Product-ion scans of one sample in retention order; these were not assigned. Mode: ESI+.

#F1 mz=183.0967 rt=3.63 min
94.0629 = 18
109.0325 = 8
115.0901 = 7
137.0975 = 12
142.0212 = 10
159.9460 = 9
165.0796 = 20
170.0659 = 9
177.9467 = 9
183.0988 = 100

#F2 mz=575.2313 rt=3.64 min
147.0964 = 5
149.0605 = 6
217.0480 = 5
233.0635 = 9
249.1585 = 6
261.1058 = 9
305.1374 = 7
332.1124 = 5
337.0989 = 20
338.1067 = 14
365.1369 = 100
366.1464 = 13
367.1767 = 6
403.1895 = 6

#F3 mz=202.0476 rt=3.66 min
163.0767 = 58
179.0012 = 64
183.1072 = 100
195.9763 = 54

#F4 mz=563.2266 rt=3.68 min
133.0863 = 4
233.0683 = 4
249.1117 = 23
249.1398 = 28
251.1220 = 6
263.1368 = 4
317.1682 = 4
327.0802 = 4
335.1926 = 7
337.1042 = 100
337.2036 = 5
338.1024 = 19
351.2133 = 8
361.1102 = 4

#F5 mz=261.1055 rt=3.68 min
101.0611 = 74
114.0491 = 56
161.1020 = 100
165.1313 = 47
203.0394 = 85
218.9506 = 47
221.1379 = 90
227.1640 = 82
245.0099 = 19

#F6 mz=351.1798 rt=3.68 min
83.0497 = 24
95.0751 = 25
105.0299 = 26
137.0996 = 26
181.0551 = 39
221.1226 = 25
271.1188 = 24
301.0994 = 50
313.1819 = 29
318.0607 = 30
333.1830 = 29
349.2002 = 85
349.2458 = 31
351.1812 = 100

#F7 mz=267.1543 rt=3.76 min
96.0472 = 10
157.0945 = 15
167.1004 = 12
207.0928 = 18
233.1549 = 10
245.0581 = 11
247.0636 = 10
249.1385 = 13
250.0296 = 19
251.1885 = 9
265.1357 = 8
265.2569 = 8
267.1535 = 100

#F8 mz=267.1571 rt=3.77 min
86.0387 = 69
93.0661 = 69
111.0495 = 100
124.0424 = 68
149.0661 = 69
153.0926 = 79
162.1169 = 82
170.0623 = 92
171.1146 = 74
215.0152 = 56
249.1442 = 69
251.1104 = 78
265.1189 = 81
265.1458 = 97

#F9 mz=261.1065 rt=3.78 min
95.0327 = 56
158.1090 = 98
183.1148 = 88
203.0627 = 83
221.0581 = 100
225.1192 = 59
243.2070 = 81

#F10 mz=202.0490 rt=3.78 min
153.9599 = 9
183.0129 = 10
184.1777 = 6
190.8392 = 4
202.0456 = 100

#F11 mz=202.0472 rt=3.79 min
81.0679 = 11
114.0789 = 20
126.1026 = 16
142.9912 = 8
162.0360 = 21
176.9579 = 18
177.9597 = 12
183.1376 = 23
202.0495 = 100

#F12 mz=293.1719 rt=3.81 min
123.0455 = 33
149.0540 = 44
161.0945 = 34
181.1012 = 53
187.1433 = 32
209.1158 = 100
215.1289 = 31
224.1983 = 32
229.1452 = 36
257.1835 = 31
275.1461 = 27
276.1856 = 30
277.1985 = 42
288.1558 = 34

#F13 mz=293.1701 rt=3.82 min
93.0650 = 7
116.0841 = 6
123.0307 = 9
155.0720 = 7
175.0800 = 6
183.1333 = 8
203.1030 = 7
209.1160 = 26
218.1063 = 6
269.0287 = 7
276.1931 = 6
289.0118 = 9
291.1605 = 23
293.1742 = 100

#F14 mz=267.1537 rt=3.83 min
82.0635 = 11
93.0721 = 13
121.0563 = 12
127.0827 = 10
155.1065 = 9
155.9526 = 16
168.0662 = 12
179.1362 = 10
215.1430 = 9
233.1495 = 10
249.1049 = 11
249.1449 = 14
251.1567 = 12
267.1502 = 100

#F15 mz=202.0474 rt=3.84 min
114.0304 = 9
143.1015 = 14
155.9763 = 6
162.0362 = 13
179.0032 = 6
186.1245 = 4
188.1449 = 7
190.9522 = 11
202.0500 = 100

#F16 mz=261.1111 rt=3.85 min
82.9777 = 12
85.0612 = 17
105.0335 = 17
109.1073 = 14
131.0755 = 14
166.0938 = 13
169.0563 = 19
191.1174 = 13
195.1681 = 19
196.9907 = 19
221.1065 = 15
223.1709 = 13
243.1535 = 14
261.1140 = 100

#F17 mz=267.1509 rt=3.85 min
85.0678 = 77
165.1419 = 26
175.0797 = 35
193.0858 = 55
193.1537 = 59
197.0069 = 52
209.1576 = 35
227.0480 = 19
233.1531 = 37
249.1504 = 100

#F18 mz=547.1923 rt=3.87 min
166.1270 = 3
233.0759 = 10
234.0750 = 3
245.1449 = 4
247.0658 = 3
251.1585 = 9
321.1368 = 4
321.1640 = 4
335.2009 = 6
337.0344 = 3
337.1021 = 100
338.1079 = 16
351.1447 = 4
385.1671 = 4

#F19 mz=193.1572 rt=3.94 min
107.0635 = 14
119.0849 = 10
122.1101 = 14
133.1023 = 21
135.1157 = 38
137.1012 = 12
147.1181 = 12
161.0587 = 21
175.1483 = 48
176.1211 = 20
193.1561 = 100

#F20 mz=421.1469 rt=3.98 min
83.0513 = 4
157.0797 = 2
170.9054 = 2
207.0871 = 2
217.1491 = 2
233.0751 = 2
236.9490 = 2
241.0342 = 2
249.0269 = 2
349.1926 = 2
419.1992 = 4
419.2288 = 2
419.2607 = 4
421.1437 = 100

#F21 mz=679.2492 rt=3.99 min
233.1556 = 2
267.1464 = 2
327.1921 = 2
337.1020 = 65
338.1073 = 13
339.1114 = 3
363.1828 = 4
365.1344 = 100
366.1319 = 20
368.1446 = 3

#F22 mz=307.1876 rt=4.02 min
85.0205 = 12
121.1042 = 12
135.0786 = 11
179.1147 = 9
205.0925 = 13
207.1058 = 11
213.1642 = 12
217.1384 = 9
231.1703 = 12
233.1599 = 16
305.1162 = 21
305.1736 = 20
305.2190 = 11
307.1881 = 100

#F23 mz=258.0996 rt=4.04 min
105.0329 = 70
106.0380 = 13
160.9903 = 29
163.0747 = 100
164.0786 = 85
165.0714 = 10
178.9991 = 37
197.0089 = 33
209.0684 = 10
215.0201 = 34
239.1248 = 17
240.1270 = 23
241.1369 = 9
258.1017 = 28

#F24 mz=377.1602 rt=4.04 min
105.0321 = 23
133.0118 = 7
149.0643 = 14
160.9911 = 26
173.0488 = 6
179.0033 = 13
191.0597 = 8
197.0032 = 9
215.0207 = 10
221.1543 = 5
258.1005 = 100
295.0829 = 23
296.0894 = 5
313.0943 = 30

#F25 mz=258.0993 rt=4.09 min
105.0330 = 20
118.0967 = 10
131.1106 = 10
160.9850 = 28
163.0725 = 69
164.0763 = 35
165.0814 = 19
173.0446 = 14
178.9918 = 19
197.0135 = 71
207.0545 = 11
215.0184 = 100
239.1304 = 19
240.1292 = 23

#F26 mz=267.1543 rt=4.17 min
85.0639 = 6
109.0720 = 6
147.1078 = 4
149.1288 = 4
189.1333 = 6
193.1277 = 5
194.1549 = 6
221.1023 = 4
233.1491 = 4
239.0824 = 7
248.1702 = 4
249.1474 = 5
251.1826 = 5
267.1541 = 100

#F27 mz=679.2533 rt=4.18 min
121.0697 = 3
173.1000 = 4
311.2288 = 4
337.0389 = 5
337.1043 = 71
338.1067 = 16
349.1603 = 4
351.2046 = 4
353.2309 = 11
365.0627 = 7
365.1356 = 100
366.1382 = 22
367.1376 = 4
444.1531 = 4

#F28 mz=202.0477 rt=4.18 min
87.0371 = 39
141.0845 = 20
149.0292 = 18
175.0750 = 22
179.1182 = 5
184.1351 = 9
202.0445 = 100

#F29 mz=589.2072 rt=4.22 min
209.0821 = 8
261.1191 = 9
262.0926 = 7
275.0954 = 43
296.0877 = 7
314.1436 = 8
333.0346 = 8
337.1055 = 100
338.1063 = 16
339.1224 = 7
353.1629 = 9
365.1353 = 13
481.2692 = 8
488.2447 = 7

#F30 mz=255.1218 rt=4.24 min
115.0676 = 35
117.0873 = 19
133.0898 = 18
139.0054 = 16
139.1426 = 19
163.0774 = 100
164.0715 = 17
172.0711 = 24
195.1231 = 20
199.1407 = 17
226.0611 = 28
237.1115 = 22
239.1274 = 57
240.0006 = 16

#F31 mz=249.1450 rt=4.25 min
108.0866 = 5
109.0260 = 9
109.0998 = 9
143.0896 = 14
147.1142 = 12
161.0637 = 10
167.1455 = 10
197.0093 = 11
204.1387 = 9
249.1451 = 100

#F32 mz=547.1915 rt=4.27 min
173.1143 = 6
177.0432 = 6
226.0506 = 7
233.0779 = 18
250.1550 = 11
260.0572 = 7
261.1122 = 6
263.1152 = 12
307.1246 = 10
309.2044 = 6
325.2063 = 6
337.0296 = 10
337.0985 = 100
338.1107 = 39

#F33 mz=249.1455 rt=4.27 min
109.0937 = 86
135.0820 = 80
167.0889 = 75
188.9362 = 97
197.0073 = 60
209.1069 = 82
215.0280 = 100
225.0615 = 40
231.1050 = 77

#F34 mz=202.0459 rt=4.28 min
184.1743 = 14
202.0473 = 100

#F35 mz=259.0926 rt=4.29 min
105.0328 = 1
259.0918 = 100

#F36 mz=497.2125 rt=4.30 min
94.0745 = 9
133.0848 = 10
181.0481 = 8
185.1329 = 9
198.0848 = 12
244.2708 = 12
259.0973 = 75
261.0568 = 39
261.1060 = 100
262.1116 = 12
289.0810 = 10
401.1162 = 9
461.2796 = 9
495.2509 = 10

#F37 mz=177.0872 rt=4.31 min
164.5739 = 7
177.0871 = 100

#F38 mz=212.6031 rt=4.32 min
96.0903 = 16
105.0343 = 22
107.0901 = 16
149.0616 = 100
150.0656 = 24
155.0325 = 15
162.0031 = 11
175.0646 = 12
193.1610 = 12
194.1227 = 13
194.1629 = 12
197.0101 = 14
211.0508 = 12
211.0849 = 40

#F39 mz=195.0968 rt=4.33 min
99.0840 = 88
115.0132 = 100
159.0928 = 96
159.1080 = 75
177.1255 = 85
178.1292 = 85

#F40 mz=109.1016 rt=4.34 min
109.0265 = 16
109.0387 = 13
109.0715 = 12
109.1017 = 100

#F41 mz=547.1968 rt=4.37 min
179.1546 = 3
191.0931 = 3
201.0687 = 3
233.0795 = 25
234.0787 = 6
261.0881 = 4
261.1086 = 4
335.2271 = 6
337.1052 = 100
338.1145 = 26
339.0940 = 4
483.1273 = 3
504.2888 = 5
545.2548 = 5

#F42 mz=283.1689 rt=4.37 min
97.0819 = 64
107.0477 = 100
107.0839 = 61
108.0569 = 70
136.1173 = 88
143.1112 = 63
147.0779 = 58
181.0270 = 74
185.1283 = 71
190.1408 = 74
191.1756 = 93
262.1453 = 70
265.1764 = 61
265.2473 = 78

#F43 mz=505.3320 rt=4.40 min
179.0980 = 5
210.0825 = 6
233.0892 = 9
245.1304 = 6
261.1056 = 11
267.1569 = 11
277.0536 = 5
281.1988 = 6
291.1031 = 5
486.2641 = 6
503.1822 = 5
503.2227 = 6
503.3257 = 10
505.3374 = 100

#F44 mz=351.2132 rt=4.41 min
100.0297 = 4
123.0422 = 5
156.1117 = 4
165.0520 = 5
165.0816 = 4
195.1370 = 4
315.1649 = 4
315.1878 = 4
333.1399 = 4
349.1144 = 5
349.2057 = 5
349.2400 = 4
349.3019 = 4
351.2101 = 100

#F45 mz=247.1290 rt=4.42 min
107.0821 = 8
158.0186 = 7
163.1505 = 6
167.0489 = 4
178.9926 = 7
205.0809 = 6
247.1288 = 100

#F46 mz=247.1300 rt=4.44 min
115.0974 = 8
143.1090 = 7
189.0917 = 5
203.0564 = 6
205.0637 = 5
231.1364 = 5
242.1229 = 6
243.0920 = 8
245.1261 = 4
247.1311 = 100

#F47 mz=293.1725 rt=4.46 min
89.0600 = 28
121.0630 = 28
123.0430 = 77
165.1321 = 30
177.0631 = 42
177.0839 = 100
183.1011 = 98
187.1017 = 33
211.1021 = 28
235.1290 = 56
236.0700 = 30
275.1506 = 38
277.2089 = 42
291.1913 = 26

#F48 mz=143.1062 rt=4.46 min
91.0522 = 18
97.0649 = 14
105.0381 = 5
125.0951 = 47
143.1031 = 100

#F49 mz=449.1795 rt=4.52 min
99.0354 = 3
113.1052 = 4
149.0626 = 3
155.1091 = 4
229.1519 = 3
272.1676 = 3
316.1011 = 3
333.1027 = 11
334.0865 = 5
355.0680 = 3
391.2119 = 3
431.0873 = 3
447.2148 = 3
449.1740 = 100

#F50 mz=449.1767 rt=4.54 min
130.0790 = 11
163.0789 = 8
215.1685 = 7
229.0510 = 9
230.0567 = 9
233.1598 = 9
261.1343 = 9
293.1317 = 8
316.3947 = 7
367.2245 = 7
397.1640 = 7
433.2445 = 9
447.2419 = 11
449.1747 = 100

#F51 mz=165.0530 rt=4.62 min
84.9557 = 31
105.0325 = 19
106.0418 = 15
113.9695 = 18
121.0262 = 36
149.0958 = 9
165.0516 = 100

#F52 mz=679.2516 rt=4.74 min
335.1928 = 3
335.2188 = 7
337.0342 = 2
337.1019 = 45
337.1938 = 3
338.0658 = 2
338.1101 = 9
339.1104 = 4
353.1663 = 3
365.0400 = 2
365.1344 = 100
366.1355 = 23
367.1389 = 4
508.0974 = 2

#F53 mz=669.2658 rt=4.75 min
163.0756 = 11
193.0615 = 7
265.1396 = 10
291.0737 = 8
321.2068 = 7
337.1068 = 13
337.1483 = 7
369.1613 = 9
373.2395 = 8
429.1944 = 11
463.2166 = 8
550.2391 = 7
609.2471 = 13
669.2729 = 100

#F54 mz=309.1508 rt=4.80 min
95.0524 = 68
143.0941 = 62
159.1075 = 66
160.0850 = 61
163.1174 = 60
210.1000 = 71
222.0720 = 63
233.1433 = 62
235.0807 = 63
236.0837 = 63
273.1868 = 100
277.1057 = 87
307.1404 = 74
307.1895 = 97

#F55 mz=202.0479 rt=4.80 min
87.0364 = 10
95.0786 = 11
141.0342 = 11
147.0670 = 6
161.0937 = 12
177.9766 = 6
183.0997 = 11
183.1780 = 8
202.0472 = 100

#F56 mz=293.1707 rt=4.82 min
105.0365 = 29
121.0970 = 19
151.0631 = 27
166.0587 = 21
183.0991 = 25
189.1140 = 27
191.1289 = 25
205.1339 = 23
216.1938 = 19
233.0781 = 27
235.1154 = 22
277.1875 = 30
277.2125 = 17
293.1713 = 100

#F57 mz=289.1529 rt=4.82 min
95.0845 = 27
105.0660 = 15
122.0167 = 18
218.0899 = 12
229.0822 = 21
235.1768 = 17
245.1987 = 16
249.1509 = 12
267.7952 = 19
271.2197 = 15
272.1850 = 13
273.1967 = 17
286.1208 = 17
289.1541 = 100

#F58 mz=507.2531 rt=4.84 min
145.0794 = 2
180.9828 = 2
247.1256 = 2
261.1085 = 100
262.1148 = 22
263.1086 = 3
263.1548 = 3
269.1360 = 18
386.2249 = 2
473.3471 = 2
487.3119 = 2
505.2355 = 2
505.3561 = 3

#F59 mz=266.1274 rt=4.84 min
151.0754 = 31
167.0502 = 30
172.9652 = 53
173.0797 = 68
182.0262 = 31
183.0309 = 41
191.1000 = 49
201.0435 = 31
210.0372 = 34
219.0580 = 100
237.0701 = 43
238.0955 = 35
247.1517 = 74
248.1502 = 41

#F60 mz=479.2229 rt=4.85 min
95.0494 = 6
167.1058 = 5
217.1544 = 5
233.0211 = 5
233.0783 = 100
233.1251 = 5
234.0811 = 16
263.0655 = 4
269.1324 = 26
270.1261 = 6
295.2187 = 4
321.1289 = 5
441.2238 = 5
477.2724 = 9

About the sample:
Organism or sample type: Homo sapiens
MS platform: maXis
Sample: extract: 80% methanol; method: reverse phase C18, positive ESI, maXis II; material: skin swab; treatment: decomposition of donor body outdoors; clinical group: deceased
Project: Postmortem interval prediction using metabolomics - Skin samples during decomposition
